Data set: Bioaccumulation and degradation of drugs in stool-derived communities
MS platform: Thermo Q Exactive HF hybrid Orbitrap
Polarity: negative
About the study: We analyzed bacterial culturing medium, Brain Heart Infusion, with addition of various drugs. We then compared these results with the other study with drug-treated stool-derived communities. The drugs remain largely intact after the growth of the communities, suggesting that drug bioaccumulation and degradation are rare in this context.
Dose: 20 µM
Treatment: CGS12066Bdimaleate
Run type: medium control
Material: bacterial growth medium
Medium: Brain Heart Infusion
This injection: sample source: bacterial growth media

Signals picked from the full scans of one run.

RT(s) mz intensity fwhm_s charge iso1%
32 354.240 6.5e5 3 1 17
32 128.948 6.4e5 2 - -
32 255.171 5.7e5 3 1 12
32 271.130 5.5e5 3 - -
32 163.039 5.0e5 2 - -
32 199.058 4.4e5 3 - -
32 230.082 4.1e5 2 - -
32 224.093 4.1e5 3 - -
32 159.066 4.0e5 2 - -
32 423.084 3.5e5 2 - -
32 391.034 3.2e5 2 - -
32 230.996 3.1e5 3 - -
32 259.192 3.0e5 2 - -
32 297.146 2.8e5 3 - -
32 435.032 2.3e5 3 - -
32 273.088 2.3e5 5 - -
32 174.059 2.2e5 5 - -
32 396.214 2.2e5 3 - -
32 143.090 2.2e5 4 - -
32 292.119 1.9e5 4 - -
32 241.119 1.7e5 5 - -
32 254.103 1.7e5 3 - -
32 388.224 1.6e5 2 - -
32 232.101 1.6e5 3 - -
32 181.061 1.6e5 2 - -
32 114.019 1.5e5 13 - -
32 229.023 1.4e5 6 - -
32 218.085 8.3e5 7 - -
32 238.108 8.3e5 3 1 12
32 110.024 5.5e5 2 - -
32 152.035 4.1e5 2 - -
32 139.003 3.9e5 3 - -
32 283.130 3.8e5 3 - -
32 93.034 3.3e5 4 - -
32 273.125 2.5e5 4 - -
32 143.034 2.4e5 4 - -
32 239.868 2.3e5 2 - -
32 329.233 2.1e5 3 - -
32 253.119 2.0e5 4 - -
32 85.065 1.8e5 3 - -
32 179.071 1.4e5 3 - -
32 241.866 1.3e5 2 - -
33 167.046 1.4e6 2 - -
33 277.842 3.1e5 2 - -
33 275.845 2.9e5 2 - -
33 340.224 2.2e5 4 - -
33 544.197 1.9e5 3 - -
33 322.177 1.4e5 5 - -
33 154.070 1.3e5 3 - -
33 129.018 7.6e5 3 - -
33 173.081 5.0e5 2 - -
33 188.897 3.3e5 2 - -
33 309.146 2.4e5 4 - -
33 383.202 2.3e5 3 - -
33 143.071 2.2e5 7 - -
33 190.894 2.2e5 2 - -
33 241.156 2.1e5 7 - -
33 358.166 2.0e5 5 - -
33 211.108 1.3e5 5 - -
33 210.077 1.2e6 3 - -
33 220.947 9.0e5 3 - -
33 242.013 4.5e5 3 - -
33 330.135 3.8e5 2 - -
33 126.019 3.8e5 2 - -
33 115.983 2.4e5 4 - -
33 170.938 2.3e5 3 - -
33 307.002 1.4e5 6 - -
34 284.934 1.0e6 3 - -
34 214.928 9.7e5 4 - -
34 268.971 4.1e5 4 - -
34 285.182 3.3e5 7 - -
34 400.945 3.2e5 2 - -
34 222.944 3.2e5 4 - -
34 457.120 2.5e5 3 - -
34 182.009 2.4e5 5 - -
34 197.926 2.1e5 5 - -
34 128.959 1.9e5 8 - -
34 306.916 1.7e5 4 - -
34 245.095 1.6e5 7 - -
34 95.024 7.0e5 5 - -
34 115.350 3.9e5 5 - -
34 114.657 3.9e5 4 - -
34 153.030 3.1e5 2 - -
34 250.108 2.9e5 7 - -
34 182.991 2.5e5 5 - -
35 204.899 3.5e5 7 - -
35 205.073 3.4e5 5 - -
35 216.980 3.2e5 5 - -
35 167.034 2.2e5 7 - -
35 275.140 2.1e5 5 - -
35 255.049 1.3e5 3 - -
35 228.070 1.5e5 18 - -
35 207.051 2.2e5 5 - -
35 211.941 2.2e5 6 - -
35 286.986 1.6e5 2 - -
36 260.970 6.7e5 3 - -
36 255.129 5.5e5 3 - -
36 229.033 4.9e5 3 - -
36 199.072 3.0e5 2 - -
36 185.043 2.0e5 5 - -
36 330.976 2.0e5 2 - -
36 323.098 1.9e5 2 - -
36 244.028 1.4e5 7 - -
36 187.108 1.4e5 6 - -
36 382.199 9.6e5 7 - -
36 227.103 1.5e5 9 - -
37 305.114 1.3e6 6 1 22
37 186.023 5.8e5 6 - -
37 142.032 5.3e5 4 - -
37 220.098 3.7e5 7 - -
37 123.019 1.8e5 4 - -
37 451.293 1.5e5 5 - -
37 78.985 4.5e5 3 - -
37 228.033 3.8e5 8 - -
37 202.964 3.6e5 3 - -
37 198.077 2.1e5 9 - -
37 216.124 1.7e5 11 - -
37 248.951 1.7e5 2 - -
37 278.103 1.3e5 8 - -
37 199.981 4.3e5 2 - -
37 271.167 4.2e5 9 - -
37 171.027 3.6e5 2 - -
37 318.028 1.7e5 3 - -
37 295.085 1.6e5 3 - -
38 125.024 4.0e5 4 - -
38 262.108 2.3e5 5 - -
38 206.996 2.3e5 4 - -
38 288.109 2.2e5 3 - -
38 293.097 2.2e5 6 - -
38 240.085 2.0e5 3 - -
38 212.038 1.8e5 5 - -
38 445.194 1.7e5 2 - -
38 180.030 1.7e5 8 - -
38 241.029 1.7e5 7 - -
38 283.166 1.6e5 7 - -
38 162.982 1.4e5 27 - -
38 214.108 1.3e5 11 - -
38 139.051 9.5e5 4 - -
38 144.045 8.0e5 4 - -
38 231.918 4.3e5 3 - -
38 303.156 2.6e5 10 - -
38 394.141 2.1e5 6 - -
38 257.076 1.9e5 2 - -
38 95.934 1.3e5 4 - -
39 82.953 8.4e5 2 - -
39 257.151 8.2e5 5 1 13
39 180.981 3.3e5 10 - -
39 178.965 3.1e5 3 - -
39 235.093 2.8e5 3 - -
39 294.914 2.6e5 3 - -
39 349.137 2.4e5 3 - -
39 286.091 1.8e5 3 - -
39 254.103 1.3e5 14 - -
39 320.146 1.1e6 3 1 13
39 334.162 4.3e5 3 - -
39 411.131 3.4e5 6 - -
39 352.009 2.6e5 3 - -
39 264.018 1.3e5 5 - -
40 112.953 6.3e5 6 - -
40 263.850 2.7e5 5 - -
40 173.926 1.7e5 5 - -
40 215.880 1.6e5 5 - -
40 322.104 1.5e5 3 - -
40 131.034 1.1e6 2 - -
40 145.050 7.5e5 3 - -
40 290.869 6.3e5 4 - -
40 186.897 2.5e5 5 - -
40 167.931 1.8e5 7 - -
40 139.039 1.5e5 5 - -
40 364.173 1.4e5 4 - -
40 112.971 1.3e5 6 - -
40 248.922 9.9e5 6 - -
40 243.899 8.4e5 5 - -
40 195.935 5.5e5 5 - -
40 207.918 5.2e5 6 - -
40 224.909 4.8e5 6 - -
40 366.152 3.3e5 6 - -
40 195.953 2.8e5 5 - -
40 141.055 2.2e5 3 - -
40 204.070 2.0e5 6 - -
40 184.007 1.8e5 7 - -
40 111.957 1.6e5 5 - -
41 195.906 1.5e6 5 - -
41 189.858 9.4e5 6 - -
41 168.886 7.7e5 5 - -
41 102.985 5.5e5 4 - -
41 264.088 5.2e5 5 - -
41 212.884 5.0e5 5 - -
41 103.919 2.7e5 4 - -
41 240.902 2.3e5 5 - -
41 141.867 1.7e5 6 - -
41 239.904 9.4e5 5 - -
41 114.055 9.0e5 8 - -
41 245.895 3.3e5 5 - -
41 121.076 2.8e5 3 - -
41 170.884 2.6e5 5 - -
41 163.928 1.7e5 6 - -
41 255.822 1.5e5 6 - -
42 230.103 1.6e6 5 1 11
42 124.040 1.4e6 6 1 6
42 239.067 1.1e6 2 - -
42 149.027 8.9e5 6 1 7
42 232.028 4.1e5 6 - -
42 153.019 3.0e5 4 - -
42 349.115 3.0e5 5 - -
42 272.093 2.7e5 10 - -
42 213.916 2.5e5 5 - -
42 122.893 2.2e5 5 - -
42 140.071 1.6e5 7 - -
42 149.912 1.3e5 4 - -
42 187.861 1.5e6 7 - -
42 375.189 7.9e5 6 - -
42 130.050 7.2e5 1 - -
42 320.110 4.3e5 6 - -
42 337.993 4.2e5 4 - -
42 221.078 3.7e5 4 - -
42 242.900 2.8e5 4 - -
42 388.136 2.7e5 5 - -
42 405.199 2.7e5 6 - -
42 162.939 2.6e5 6 - -
42 290.009 2.1e5 4 - -
42 362.157 2.0e5 5 - -
42 191.855 1.8e5 6 - -
42 257.819 1.7e5 5 - -
42 343.126 1.7e5 4 - -
42 292.896 1.6e5 5 - -
42 351.918 1.6e5 5 - -
42 231.943 1.6e5 5 - -
42 272.076 1.6e5 4 - -
42 208.856 1.4e5 6 - -
42 222.830 1.3e5 3 - -
42 224.827 1.3e5 3 - -
42 431.215 1.3e5 6 - -
42 197.093 1.3e5 9 - -
43 190.050 6.3e5 7 - -
43 168.041 5.1e5 2 - -
43 104.043 2.8e5 6 - -
43 172.007 1.9e5 10 - -
43 404.105 1.8e5 7 - -
43 590.247 1.6e5 6 - -
43 417.199 1.6e5 4 - -
43 349.902 1.4e5 3 - -
43 253.046 1.4e5 6 - -
43 331.022 1.4e5 12 - -
43 249.922 1.3e5 6 - -
43 412.135 1.3e5 6 - -
43 265.104 8.6e5 4 - -
43 128.017 7.7e5 4 - -
43 306.131 4.5e5 6 - -
43 269.078 3.2e5 4 - -
43 144.959 2.3e5 3 - -
43 171.946 2.1e5 3 - -
43 126.055 2.1e5 5 - -
43 100.076 1.8e5 2 - -
43 256.065 1.7e5 5 - -
43 159.049 1.7e5 7 - -
43 63.992 1.6e5 5 - -
43 243.060 1.6e5 6 - -
43 360.141 1.5e5 7 - -
43 207.062 1.5e5 2 - -
43 174.002 1.4e5 2 - -
43 188.949 1.0e6 3 - -
43 186.045 4.5e5 2 - -
43 320.074 3.4e5 5 - -
43 102.055 2.3e5 2 - -
43 255.062 2.2e5 3 - -
43 299.089 2.2e5 4 - -
43 91.028 1.9e5 3 - -
43 291.200 1.8e5 8 - -
43 376.192 1.6e5 6 - -
43 319.039 1.6e5 6 - -
43 103.020 1.5e5 5 - -
43 378.152 1.5e5 3 - -
43 254.013 1.3e5 5 - -
44 193.090 1.3e6 6 - -
44 90.027 9.6e5 3 - -
44 157.011 4.9e5 3 - -
44 257.114 3.5e5 12 - -
44 112.040 2.3e5 5 - -
44 352.118 2.0e5 4 - -
44 179.001 1.9e5 7 - -
44 111.008 1.8e5 6 - -
44 306.094 1.7e5 6 - -
44 362.993 1.5e5 2 - -
44 368.219 1.3e5 10 - -
44 218.013 9.9e5 3 - -
44 216.056 6.9e5 3 - -
44 89.038 6.1e5 2 - -
44 175.061 5.9e5 8 - -
44 87.008 5.9e5 6 - -
44 209.066 4.6e5 3 - -
44 268.060 3.9e5 3 - -
44 292.115 3.6e5 3 - -
44 170.045 2.1e5 4 - -
44 280.130 2.1e5 4 - -
44 227.140 2.0e5 12 - -
44 289.122 1.4e5 7 - -
45 119.034 1.5e6 4 - -
45 183.125 9.1e5 3 - -
45 144.991 6.4e5 10 - -
45 125.035 5.3e5 5 - -
45 175.097 4.9e5 3 - -
45 527.251 4.4e5 5 1 35
45 184.097 4.1e5 4 - -
45 342.172 3.4e5 3 - -
45 246.078 3.4e5 3 - -
45 286.120 3.0e5 6 - -
45 209.004 2.9e5 10 - -
45 332.125 2.6e5 6 - -
45 159.007 2.6e5 8 - -
45 223.020 2.5e5 13 - -
45 249.098 2.5e5 3 - -
45 233.028 1.8e5 3 - -
45 160.841 1.7e5 4 - -
45 390.172 1.6e5 2 - -
45 385.188 1.6e5 4 - -
45 299.161 1.4e5 6 - -
45 266.051 1.3e5 7 - -
45 316.102 1.3e5 8 - -
45 94.994 1.4e6 5 - -
45 180.066 9.5e5 21 - -
45 250.072 8.0e5 4 1 11
45 152.035 3.2e5 6 - -
45 190.017 3.0e5 6 - -
45 297.145 1.7e5 7 - -
45 335.127 1.5e5 4 - -
45 157.008 1.4e5 4 - -
45 371.182 1.3e5 4 - -
45 99.008 1.3e5 7 - -
45 246.067 9.0e5 3 - -
45 290.034 4.3e5 5 - -
45 147.026 3.6e5 4 - -
45 155.011 3.3e5 4 - -
45 277.184 2.6e5 7 - -
45 386.198 2.6e5 3 - -
45 289.141 2.1e5 5 - -
45 145.031 1.9e5 3 - -
45 162.839 1.5e5 11 - -
45 259.130 1.3e5 5 - -
46 303.125 4.9e5 3 - -
46 243.099 4.5e5 7 - -
46 91.054 2.2e5 5 - -
46 129.030 1.9e5 4 - -
46 183.066 1.8e5 4 - -
46 470.210 1.7e5 2 - -
46 348.170 1.7e5 3 - -
46 233.084 1.5e5 2 - -
46 317.078 1.4e5 3 - -
46 87.044 8.6e5 3 - -
46 250.108 8.6e5 4 1 18
46 245.093 5.2e5 3 - -
46 216.930 4.0e5 3 - -
46 411.103 3.8e5 3 1 24
46 184.079 2.3e5 4 - -
46 165.019 2.1e5 7 - -
46 230.960 1.7e5 2 - -
46 434.198 1.6e5 2 - -
46 207.008 1.4e5 5 - -
46 134.864 1.4e5 8 - -
46 152.071 1.3e5 5 - -
46 92.006 1.3e5 5 - -
47 174.077 1.6e6 3 1 8
47 253.002 1.6e6 3 - -
47 303.083 2.9e5 5 - -
47 173.056 2.6e5 2 - -
47 154.050 2.4e5 5 - -
47 317.125 2.3e5 4 - -
47 241.029 1.8e5 4 - -
47 223.109 1.8e5 4 - -
47 315.156 1.7e5 7 - -
47 239.015 1.5e5 9 - -
47 208.061 4.3e5 7 - -
47 496.283 4.1e5 3 - -
47 358.168 3.5e5 3 - -
47 237.041 3.1e5 4 - -
47 240.088 2.2e5 5 - -
47 345.135 1.9e5 5 - -
47 213.124 1.9e5 4 - -
47 221.012 1.4e5 6 - -
47 103.003 1.4e5 11 - -
48 389.154 7.5e5 5 1 23
48 255.135 6.5e5 5 1 17
48 366.166 3.5e5 3 - -
48 127.000 3.2e5 9 - -
48 195.077 2.9e5 4 - -
48 132.867 2.2e5 9 - -
48 217.091 2.0e5 8 - -
48 134.060 1.4e5 3 - -
48 309.101 1.3e6 3 1 13
48 376.156 1.2e6 3 1 18
48 251.070 7.1e5 5 - -
48 232.119 5.9e5 3 - -
48 153.041 5.9e5 4 - -
48 201.088 5.7e5 5 - -
48 362.141 4.7e5 3 1 34
48 156.030 4.0e5 2 - -
48 420.182 3.8e5 4 - -
48 184.079 3.7e5 3 - -
48 283.008 3.1e5 5 - -
48 441.168 3.0e5 4 - -
